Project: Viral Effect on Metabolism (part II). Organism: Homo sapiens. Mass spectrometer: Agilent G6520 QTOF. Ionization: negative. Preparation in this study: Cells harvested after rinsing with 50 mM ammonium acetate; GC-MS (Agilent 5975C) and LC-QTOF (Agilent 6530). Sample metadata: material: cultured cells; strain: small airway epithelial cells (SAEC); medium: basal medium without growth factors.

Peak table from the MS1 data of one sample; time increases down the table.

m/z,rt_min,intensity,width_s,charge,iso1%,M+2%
290.039,3.54,3.5e3,64,-,-,-
639.273,3.54,2.5e3,12,-,-,-
195.043,3.54,2.1e3,16,-,-,-
481.302,3.54,2.0e3,27,-,-,-
71.015,3.56,5.0e3,33,-,-,-
347.163,3.56,2.4e3,48,-,-,-
107.036,3.56,2.0e3,30,-,-,-
174.048,3.56,2.0e3,15,-,-,-
528.162,3.57,2.2e3,41,-,-,-
363.325,3.57,2.1e3,14,-,-,-
361.187,3.57,2.0e3,13,-,-,-
337.310,3.59,5.7e3,14,-,-,-
222.033,3.59,4.3e3,119,-,-,-
313.236,3.59,3.6e3,29,-,-,-
149.045,3.59,2.3e3,39,-,-,-
294.118,3.59,1.9e3,14,-,-,-
355.154,3.59,1.9e3,18,-,-,-
269.235,3.61,4.6e3,16,-,-,-
355.285,3.61,3.5e3,16,-,-,-
361.184,3.61,1.9e3,40,-,-,-
251.080,3.61,1.8e3,6,-,-,-
432.247,3.61,1.8e3,7,-,-,-
233.156,3.61,1.8e3,28,-,-,-
323.194,3.62,2.1e3,20,-,-,-
397.149,3.62,1.8e3,26,-,-,-
335.294,3.62,1.8e3,10,-,-,-
325.307,3.64,2.2e3,6,-,-,-
318.131,3.64,2.1e3,20,-,-,-
297.030,3.64,1.8e3,15,-,-,-
281.140,3.64,1.8e3,10,-,-,-
911.560,3.66,4.7e3,15,1,53,-
337.232,3.66,2.7e3,11,-,-,-
157.080,3.66,2.6e3,19,-,-,-
333.279,3.66,2.1e3,12,-,-,-
1026.624,3.66,2.1e3,16,-,-,-
899.584,3.67,1.7e3,7,1,58,-
909.546,3.69,4.3e3,16,1,57,-
309.165,3.69,2.6e3,15,-,-,-
287.103,3.69,2.2e3,20,-,-,-
907.529,3.69,1.7e3,19,1,65,-
516.151,3.71,1.7e3,19,-,-,-
251.092,3.72,2.9e3,11,-,-,-
871.566,3.74,5.0e3,17,1,61,-
473.205,3.74,2.7e3,22,-,-,-
279.143,3.74,2.1e3,27,-,-,-
869.550,3.74,1.9e3,16,1,66,-
213.185,3.74,1.8e3,19,-,-,-
866.573,3.76,2.0e3,18,-,-,-
477.322,3.79,4.1e3,17,-,-,-
463.319,3.79,2.6e3,10,-,-,-
354.247,3.79,1.8e3,10,-,-,-
881.515,3.81,2.5e3,18,-,-,-
223.028,3.81,2.3e3,51,-,-,-
843.537,3.82,2.7e3,16,1,53,-
478.319,3.82,1.8e3,8,-,-,-
166.052,3.84,5.5e3,11,-,-,-
495.334,3.84,4.8e3,15,1,40,-
848.569,3.84,4.0e3,16,1,83,39
422.324,3.84,2.3e3,13,-,-,-
625.379,3.84,2.1e3,19,-,-,-
308.188,3.84,1.8e3,10,-,-,-
116.962,3.84,1.8e3,13,-,-,-
303.230,3.87,2.3e3,16,-,-,-
274.055,3.87,2.0e3,7,-,-,-
287.098,3.89,2.5e3,29,-,-,-
289.112,3.89,2.0e3,20,-,-,-
330.079,3.89,1.7e3,68,-,-,-
386.272,3.91,4.2e3,15,1,39,-
329.235,3.91,2.8e3,9,-,-,-
265.039,3.91,2.7e3,17,-,-,-
301.218,3.91,1.9e3,20,-,-,-
838.543,3.92,3.8e3,16,-,-,-
307.165,3.92,2.6e3,20,-,-,-
855.500,3.92,2.6e3,18,-,-,-
272.103,3.92,2.2e3,10,-,-,-
829.485,3.92,1.9e3,16,1,59,-
817.520,3.92,1.7e3,15,-,-,-
295.128,3.94,4.4e3,7,-,-,-
297.033,3.96,1.8e3,23,-,-,-
212.065,3.97,4.0e3,35,-,-,-
194.057,3.97,3.4e3,327,-,-,-
795.531,3.97,2.9e3,14,1,43,-
217.028,3.97,1.8e3,22,-,-,-
267.230,3.99,4.0e3,30,-,-,-
195.052,3.99,1.8e3,7,-,-,-
410.192,3.99,1.8e3,52,-,-,-
449.293,4.01,4.4e3,19,1,32,-
467.303,4.01,4.1e3,16,-,-,-
394.291,4.01,1.8e3,16,-,-,-
384.257,4.02,3.9e3,15,-,-,-
535.303,4.02,3.1e3,19,-,-,-
597.340,4.02,2.9e3,12,-,-,-
533.287,4.02,2.3e3,22,1,48,-
327.181,4.02,1.9e3,13,-,-,-
779.471,4.04,5.0e3,15,1,43,-
344.155,4.04,4.9e3,54,-,-,-
510.293,4.04,4.7e3,20,-,-,-
381.085,4.04,2.2e3,16,-,-,-
494.165,4.04,2.2e3,6,-,-,-
312.021,4.04,2.0e3,70,-,-,-
